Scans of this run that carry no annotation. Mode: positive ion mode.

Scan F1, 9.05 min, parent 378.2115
      m/z Abundance
-------------------
 360.3098       100
 361.1969        98
  99.0928        40
 113.1394        36
 115.0320        35
 248.2293        31
 318.2465        31
 359.3934        22
 111.1346        22
 101.0779        21
 141.1620        17
 231.2391        12
 315.2499        11
 179.1817        10
 289.2389        10
 271.3178         9
 159.1345         9
 220.2502         9

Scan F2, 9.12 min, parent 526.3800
      m/z Abundance
-------------------
 184.0732       100
 104.1068        41
 185.0769        33
 526.3767        18
 186.0776        17
 105.1100        11
 508.3664         9
 507.3636         7

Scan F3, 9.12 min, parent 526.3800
      m/z Abundance
-------------------
 507.3980       100
 184.1069        22
 508.3961        18
 185.0891         6

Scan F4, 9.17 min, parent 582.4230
      m/z Abundance
-------------------
 524.3949       100
 565.4562        93
 283.2162        21
 564.6072         8
 526.1404         5
 525.1059         3
 501.3989         2

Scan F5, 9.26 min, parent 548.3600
      m/z Abundance
-------------------
 489.2842       100
 104.1067        48
 488.2825        29
 548.3589        28
 105.1099        16
 146.9809         3

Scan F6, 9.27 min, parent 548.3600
      m/z Abundance
-------------------
 488.3503       100
 489.3173        52
 487.3965        14
 530.4560         5
 529.5210         3

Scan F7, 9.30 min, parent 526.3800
      m/z Abundance
-------------------
 184.0730       100
 104.1066        43
 185.0767        39
 526.3763        28
 186.0775        28
 105.1098        14
 508.3670        11
 298.1282         4
 297.1276         3
 199.1329         2

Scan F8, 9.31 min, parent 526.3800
      m/z Abundance
-------------------
 508.4423       100
 507.4736        53
 184.0959        25
 185.0979         9
 506.6016         5
 186.1060         4
 509.4453         4

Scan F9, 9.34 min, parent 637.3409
      m/z Abundance
-------------------
 581.2808       100
 353.1870        98
 637.3408        98
 525.2192        26
 165.0308        13
 297.1245        11
 241.0620         7
 229.0985         2
 525.1479         2
 239.0826         2
 393.0859         2

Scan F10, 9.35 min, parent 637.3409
      m/z Abundance
-------------------
 581.2868       100
 353.1870        10
 525.2215         5
 581.9218         2

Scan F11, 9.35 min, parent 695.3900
      m/z Abundance
-------------------
 637.3403       100
 695.3953        43
 581.2784        17
 353.1876         5
 123.0412         3
 184.0733         2

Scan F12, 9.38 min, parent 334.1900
      m/z Abundance
-------------------
 317.1967       100
 316.1564        61
 169.1971        27
 167.1156        23
 101.1280        23
 115.1216        23
  97.1313        21
 157.1360        21
 171.0673        20
 113.0914        20
 149.1406        17
 123.1211        15
 299.2199        15
 155.1443        11
  99.0838        11
 274.1566        10
 204.1703        10
 292.2954        10

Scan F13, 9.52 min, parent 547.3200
      m/z Abundance
-------------------
 529.4257       100
 487.3402        56
 530.2906        30
 528.4576        18
 417.2636        18
 488.2932        16
 489.3769        14
 512.3032        10
 459.4172         9
 447.1839         9
 511.3853         9
 503.3388         8
 433.2833         8
 485.5252         7
 538.3144         6
 501.4193         5
 416.4767         5
 347.2982         5

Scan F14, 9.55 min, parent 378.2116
      m/z Abundance
-------------------
 360.3085       100
 361.1517        64
  99.0561        38
 115.1180        33
  97.0229        30
 157.1450        28
 248.2298        28
 123.1277        20
 359.2659        19
 101.0718        19
 318.2260        18
 113.0502        17
 141.0826        17
 111.1475        15
 343.1963        15
 137.1805        13
 139.0617        12
 289.2553         8

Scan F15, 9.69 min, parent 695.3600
      m/z Abundance
-------------------
 677.5733       100
 635.4809        53
 637.4197        51
 565.4501        46
 659.4800        42
 465.3495        28
 651.4041        28
 619.4979        26
 621.3944        25
 507.2657        25
 676.5424        24
 505.3478        24
 309.1691        24
 563.3978        24
 607.4297        23
 678.5216        23
 523.3735        23
 451.3807        22

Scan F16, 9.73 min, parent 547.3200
      m/z Abundance
-------------------
 309.3028       100
 529.5099        92
 530.3847        38
 528.6927        38
 487.4041        35
 417.2616        19
 511.2757        16
 459.4579        13
 489.3389        11
 503.2972        11
 488.4392         9
 501.4712         9
 538.6832         8
 512.2104         7
 447.2403         7
 357.1299         7
 485.5892         6
 361.2928         6

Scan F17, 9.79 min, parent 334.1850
      m/z Abundance
-------------------
 317.2029       100
 316.2369        65
 101.0589        29
 169.1023        26
 171.1985        24
 113.0998        21
 111.0845        21
 157.1116        21
 115.1516        20
 109.1456        18
  99.1205        18
 167.0987        15
 299.1641        12
 274.1716        12
 149.0653        12
 123.1238        12
 215.1662        11
 306.3431         9

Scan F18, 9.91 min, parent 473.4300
      m/z Abundance
-------------------
 417.2180       100
 361.1555        36
 123.0416         9
 267.1208         6
 255.1205         5
 315.2271         5
 195.0993         4
 211.0947         4
 343.1718         4
 181.0826         4
 109.1012         4
 137.0571         3
 197.0772         3
 339.8416         3
 123.1160         3
 330.3663         3
 111.0807         3
 113.0589         2

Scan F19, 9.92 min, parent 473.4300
      m/z Abundance
-------------------
 417.2332       100
 455.3542        37
 456.2953        27
 413.2462        10
 438.2439        10
 415.3621         8
 341.1616         7
 343.2532         7
 437.2130         7
 385.1401         7
 267.2059         5
 399.1403         5
 255.0603         5
 283.0919         4
 429.2885         4
 181.1356         4
 269.2124         4
 454.3062         3

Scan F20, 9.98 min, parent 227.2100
      m/z Abundance
-------------------
 210.1849       100
 227.2124        21
 169.0856        10
 123.0792         8
 113.0632         6
 167.1710         5
 208.1662         5
 202.2015         5
 177.8450         5
 181.1611         5
 133.1723         5

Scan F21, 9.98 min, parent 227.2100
      m/z Abundance
-------------------
 210.2259       100
 169.0877        25
 209.1959        16
 167.1842         4
 139.1823         3
 185.1389         3
 199.1970         2
 193.1193         2

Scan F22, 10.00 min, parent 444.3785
      m/z Abundance
-------------------
 427.2852       100
 426.4336        22
 409.2839        13
 311.3823         8
 399.2770         8
 381.2118         6
 169.1193         5
 367.2853         5
 314.2552         4
 386.3206         4
 385.1600         4
 253.2049         4
 368.3051         4
 384.1614         4
 125.0499         3
 370.2818         3
 271.2107         3
 324.2888         3

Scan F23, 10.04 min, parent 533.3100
      m/z Abundance
-------------------
 473.3138       100
 515.4672        86
 474.3580        40
 524.8741        21
 497.5341        18
 516.3589        17
 403.1949        14
 475.3250        10
 514.5949        10
 445.4387         9
 498.3240         6
 417.3243         6
 343.2601         5
 421.5183         5
 471.4554         5
 345.1666         4
 457.4177         4
 279.2725         4

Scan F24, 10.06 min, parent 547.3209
      m/z Abundance
-------------------
 529.4329       100
 530.3790        41
 528.5222        32
 487.3068        30
 417.3272        17
 459.3062        11
 309.2811        10
 511.3905         9
 489.4307         9
 512.3466         9
 485.4452         8
 473.3254         8
 488.4347         7
 501.5326         7
 503.3506         5
 361.1202         5
 269.2767         5
 510.6755         4

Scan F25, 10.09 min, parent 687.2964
      m/z Abundance
-------------------
 631.2343       100
 575.1715        75
 387.1481        64
 687.2961        24
 331.0859        22
 198.9920        18
 519.1091        14
 239.0466         2

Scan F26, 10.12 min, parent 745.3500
      m/z Abundance
-------------------
 687.3610       100
 727.6486        83
 728.6505        35
 726.9667        26
 615.4177        19
 685.4452        15
 184.1077        15
 686.6869        11
 709.4317         9
 701.4429         7
 657.4430         6
 557.3593         6
 710.6497         5
 641.5303         5
 499.3939         5
 503.3374         5
 541.1511         4
 383.2402         4

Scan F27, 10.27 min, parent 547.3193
      m/z Abundance
-------------------
 529.4766       100
 528.7311        55
 530.4626        41
 487.2972        21
 417.2546        16
 512.3313        14
 489.3198        13
 459.3978        12
 515.3494         9
 511.5251         8
 503.3907         8
 501.4085         6
 473.3620         6
 485.4175         5
 361.2930         5
 419.3841         5
 329.1424         5
 431.3152         5

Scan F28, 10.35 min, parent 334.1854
      m/z Abundance
-------------------
 317.1224       100
 316.2326        58
  97.0703        31
 171.0532        26
 299.1898        21
 169.0568        20
 115.1570        19
 113.0981        17
  98.9930        17
 123.1295        16
 157.0544        15
 215.1740        15
 109.1364        15
 167.1049        11
 155.1677        10
 298.3372         9
 204.0462         9
 139.1307         9

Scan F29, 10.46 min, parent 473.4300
      m/z Abundance
-------------------
 417.2179       100
 361.1556        27
 123.0414         5
 311.2950         5
 181.0833         5
 341.1562         4
 255.1210         4
 137.0577         4
 195.0983         4
 269.1338         3
 197.0786         3
 277.1364         3
 161.1365         2
 123.0797         2
 241.9390         2

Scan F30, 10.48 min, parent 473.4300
      m/z Abundance
-------------------
 417.2056       100
 455.3168        36
 456.2805        24
 413.1281         9
 343.1472         7
 385.1886         6
 415.3712         6
 269.2286         5
 313.1602         5
 399.2185         5
 438.2929         5
 437.3221         5
 414.7506         4
 341.2149         4
 236.9160         3
 277.2180         3
 123.0655         3
 253.0983         3

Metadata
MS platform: LTQ Velos ETD
Study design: Plasma lipidomics (LC-MS/MS) and metabolomics of patients with undiagnosed diseases and their family members, compared with a reference population of healthy individuals. Runs include blanks and NIST plasma and pooled QC samples across batches.
Run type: pooled QC
Method: LC-MS/MS lipidomics, positive mode
Dataset: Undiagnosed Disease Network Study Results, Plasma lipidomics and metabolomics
